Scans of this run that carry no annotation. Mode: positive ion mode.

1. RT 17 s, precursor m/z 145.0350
strong (>30%): 84.960 122.019
medium (5-30%): 97.008 102.970 121.966
weak (<5%): 126.955 133.965

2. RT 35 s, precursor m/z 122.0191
strong (>30%): 84.960 122.019
medium (5-30%): 79.018 97.008 102.970
weak (<5%): 62.930 78.997 85.964 88.024 100.025

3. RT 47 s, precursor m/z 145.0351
strong (>30%): 84.960 122.019
medium (5-30%): 97.008 102.970 121.966 126.956

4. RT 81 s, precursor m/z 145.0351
strong (>30%): 84.960 122.019
medium (5-30%): 62.930 97.008 102.970 104.009 121.966

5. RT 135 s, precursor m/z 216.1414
strong (>30%): 80.948 216.142
medium (5-30%): 90.977 92.053 151.938 152.965 176.146
weak (<5%): 84.935 133.927

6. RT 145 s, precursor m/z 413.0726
strong (>30%): 413.074
medium (5-30%): 63.018 90.977 94.993 172.149 182.917 405.038

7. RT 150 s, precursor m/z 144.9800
strong (>30%): 121.966
medium (5-30%): 62.929 103.956 144.982

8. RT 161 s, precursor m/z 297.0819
strong (>30%): 61.031 69.070 135.984 218.092 283.030

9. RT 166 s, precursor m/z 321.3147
strong (>30%): 299.061
medium (5-30%): 281.051 283.031 321.317
weak (<5%): 69.070 83.086 95.086 97.102

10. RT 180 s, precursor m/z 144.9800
strong (>30%): 121.966
medium (5-30%): 62.929 103.956 144.982

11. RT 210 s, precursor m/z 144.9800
strong (>30%): 121.966
medium (5-30%): 62.929 103.956 144.982

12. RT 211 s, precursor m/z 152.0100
strong (>30%): 88.004 97.010
medium (5-30%): 89.002 98.007 100.014 111.020 115.964 133.975 138.980

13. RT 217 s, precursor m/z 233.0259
strong (>30%): 87.977 104.008
medium (5-30%): 73.029 98.948 105.004 117.842 147.014 166.060
weak (<5%): 62.890 77.094

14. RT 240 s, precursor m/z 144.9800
strong (>30%): 121.966
medium (5-30%): 62.929 103.956 144.982

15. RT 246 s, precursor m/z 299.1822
strong (>30%): 299.183
medium (5-30%): 61.992 117.088 162.998

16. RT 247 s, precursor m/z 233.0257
strong (>30%): 87.977 104.008
medium (5-30%): 99.071 147.014 174.128
weak (<5%): 61.049

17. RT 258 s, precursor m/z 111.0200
strong (>30%): 69.045 70.066

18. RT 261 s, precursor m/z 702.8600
strong (>30%): 90.977 158.964 226.952
medium (5-30%): 362.927
weak (<5%): 91.910 258.782 540.808

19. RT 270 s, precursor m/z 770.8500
strong (>30%): 90.977 158.964 226.952
medium (5-30%): 226.973 362.928
weak (<5%): 114.857 180.942 261.829 434.149 451.656

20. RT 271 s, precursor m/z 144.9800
strong (>30%): 121.966
medium (5-30%): 62.929 103.956 144.982

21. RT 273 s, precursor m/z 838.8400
strong (>30%): 90.977 158.964 226.952
medium (5-30%): 80.946 185.081 268.281 362.926 390.329 423.180 617.174

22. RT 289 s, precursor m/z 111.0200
strong (>30%): 69.045 70.065 91.914
medium (5-30%): 95.921

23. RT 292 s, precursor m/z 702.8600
strong (>30%): 90.977 158.964 226.952
medium (5-30%): 362.926

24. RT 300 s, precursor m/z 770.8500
strong (>30%): 90.977 158.964 226.952
medium (5-30%): 362.926 452.709 603.295
weak (<5%): 281.896 294.936 379.311 512.074

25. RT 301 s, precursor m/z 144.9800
strong (>30%): 121.966
medium (5-30%): 62.929 103.956 144.982

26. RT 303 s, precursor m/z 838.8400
strong (>30%): 90.977 158.964 226.952
medium (5-30%): 362.928 399.294 430.914 645.119 714.076 815.424
weak (<5%): 91.913

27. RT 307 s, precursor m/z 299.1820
strong (>30%): 299.183
medium (5-30%): 52.511 53.717 101.673 107.691 118.370 162.998 219.647 219.726

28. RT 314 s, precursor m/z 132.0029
strong (>30%): 88.004 90.977
medium (5-30%): 62.930 89.002 91.054 97.010 98.007 115.964 117.960 121.966

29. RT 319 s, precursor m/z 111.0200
strong (>30%): 55.055 55.987 63.897 69.045 70.066 83.061 88.005 100.890

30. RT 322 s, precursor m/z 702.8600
strong (>30%): 90.977 158.964 226.952
medium (5-30%): 362.928
weak (<5%): 294.939

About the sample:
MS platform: Q Exactive
Run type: blank
Project: ONR Primary - Rat - fecal
MassIVE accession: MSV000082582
